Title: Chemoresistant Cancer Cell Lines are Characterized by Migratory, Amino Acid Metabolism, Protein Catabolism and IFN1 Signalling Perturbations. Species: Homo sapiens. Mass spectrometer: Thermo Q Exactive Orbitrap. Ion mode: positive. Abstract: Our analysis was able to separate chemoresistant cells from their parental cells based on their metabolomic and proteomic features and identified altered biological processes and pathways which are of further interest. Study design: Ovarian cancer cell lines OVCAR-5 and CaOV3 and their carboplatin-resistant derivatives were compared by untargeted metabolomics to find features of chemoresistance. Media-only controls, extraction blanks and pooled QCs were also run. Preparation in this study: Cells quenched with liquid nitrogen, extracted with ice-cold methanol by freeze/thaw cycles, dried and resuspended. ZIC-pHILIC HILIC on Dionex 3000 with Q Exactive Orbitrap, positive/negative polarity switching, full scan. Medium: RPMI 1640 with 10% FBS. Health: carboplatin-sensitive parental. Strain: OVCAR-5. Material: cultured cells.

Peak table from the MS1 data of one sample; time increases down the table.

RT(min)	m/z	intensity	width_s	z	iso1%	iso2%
8.70	389.9677	1.2e6	20	-	-	-
8.70	565.2071	1.0e6	20	-	-	-
8.70	260.0092	6.7e5	10	-	-	-
8.70	331.1080	6.5e5	15	-	-	-
8.70	177.0411	6.4e5	33	-	-	-
8.72	356.1155	2.4e6	16	-	-	-
8.72	353.0570	1.1e6	9	-	-	-
8.72	92.0583	6.4e5	12	-	-	-
8.72	356.2792	5.7e5	7	-	-	-
8.73	134.1177	2.2e6	15	-	-	-
8.73	86.0600	1.4e6	34	-	-	-
8.73	729.2063	1.4e6	17	1	56	-
8.73	303.0336	1.4e6	13	-	-	-
8.73	591.6438	8.0e5	19	-	-	-
8.73	116.0708	6.0e5	17	-	-	-
8.75	398.1741	1.1e6	12	-	-	-
8.75	371.1569	1.1e6	24	-	-	-
8.75	138.0663	1.0e6	10	-	-	-
8.76	208.0637	1.1e6	6	-	-	-
8.76	328.1392	8.5e5	17	-	-	-
8.76	278.9859	8.2e5	8	-	-	-
8.76	188.0919	6.4e5	9	-	-	-
8.78	301.0357	2.7e6	14	-	-	-
8.78	391.0725	2.4e6	26	1	19	-
8.78	212.1161	1.1e6	24	-	-	-
8.78	151.8616	8.9e5	61	-	-	-
8.78	147.0036	8.6e5	14	-	-	-
8.78	222.0796	7.8e5	16	-	-	-
8.78	340.7387	6.7e5	15	-	-	-
8.79	397.0806	1.1e6	19	-	-	-
8.79	119.0897	7.5e5	75	-	-	-
8.79	156.0655	6.0e5	9	-	-	-
8.82	586.1858	1.5e6	12	1	38	-
8.82	232.1906	6.0e5	11	-	-	-
8.84	144.9977	2.4e6	11	-	-	-
8.84	146.9897	2.0e6	32	-	-	-
8.84	238.0741	1.2e6	10	-	-	-
8.84	244.2631	6.0e5	10	-	-	-
8.86	156.0768	7.8e5	37	-	-	-
8.89	144.9618	3.3e6	12	-	-	-
8.89	145.0055	1.9e6	5	-	-	-
8.90	166.9800	7.1e5	24	-	-	-
8.92	149.0232	1.1e6	126	-	-	-
8.93	255.0974	3.3e6	15	-	-	-
8.93	152.0568	1.1e6	15	-	-	-
8.93	413.2880	9.4e5	15	-	-	-
8.95	312.1053	1.4e6	11	-	-	-
8.95	423.1823	5.8e5	14	-	-	-
8.96	144.9351	1.6e6	30	-	-	-
8.96	217.0326	7.1e5	35	-	-	-
8.96	171.1490	5.7e5	17	-	-	-
8.98	90.0551	3.0e6	13	-	-	-
8.98	298.1142	2.9e6	16	-	-	-
8.98	291.1268	1.8e6	18	-	-	-
8.98	356.8176	8.0e5	12	-	-	-
8.98	146.0640	7.5e5	14	-	-	-
8.98	320.0965	6.4e5	14	-	-	-
8.99	86.0601	2.4e6	12	-	-	-
8.99	146.9925	1.7e6	127	-	-	-
8.99	128.0707	1.7e6	47	-	-	-
8.99	244.8784	1.3e6	20	-	-	-
8.99	123.9550	8.5e5	45	-	-	-
8.99	220.1438	6.4e5	15	-	-	-
9.01	104.0707	2.1e6	33	-	-	-
9.01	172.0799	7.5e5	36	-	-	-
9.02	242.8804	1.1e6	25	-	-	-
9.02	190.1076	7.5e5	29	-	-	-
9.02	354.8199	7.5e5	8	-	-	-
9.02	151.0967	6.3e5	12	-	-	-
9.02	142.0862	6.1e5	30	-	-	-
9.02	138.0549	5.7e5	18	-	-	-
9.04	144.9666	2.4e6	5	-	-	-
9.04	147.0002	1.8e6	5	-	-	-
9.04	150.1125	1.8e6	17	-	-	-
9.04	200.0920	1.5e6	21	-	-	-
9.04	215.0356	1.4e6	20	-	-	-
9.04	146.9643	9.9e5	22	-	-	-
9.04	351.2501	9.7e5	21	-	-	-
9.04	265.8867	9.1e5	8	-	-	-
9.04	233.9540	7.7e5	4	-	-	-
9.04	332.1217	7.5e5	15	-	-	-
9.04	236.0727	6.4e5	7	-	-	-
9.04	212.1294	6.2e5	5	-	-	-
9.04	213.1232	5.7e5	18	-	-	-
9.05	146.9571	1.5e6	5	-	-	-
9.05	330.1235	1.5e6	26	-	-	-
9.05	146.1177	1.4e6	20	-	-	-
9.05	235.9525	8.1e5	5	-	-	-
9.05	175.1192	6.8e5	22	-	-	-
9.05	160.0967	5.8e5	16	-	-	-
9.07	231.1340	5.7e5	6	-	-	-
9.08	146.9706	1.3e6	11	-	-	-
9.08	192.0868	1.2e6	18	-	-	-
9.08	328.9076	1.1e6	15	-	-	-
9.08	229.1813	9.5e5	30	-	-	-
9.08	195.1226	9.4e5	37	-	-	-
9.08	370.7528	7.5e5	35	-	-	-
9.10	147.0296	6.4e5	20	-	-	-
9.10	446.8499	5.8e5	13	-	-	-
9.11	235.0803	1.1e6	20	-	-	-
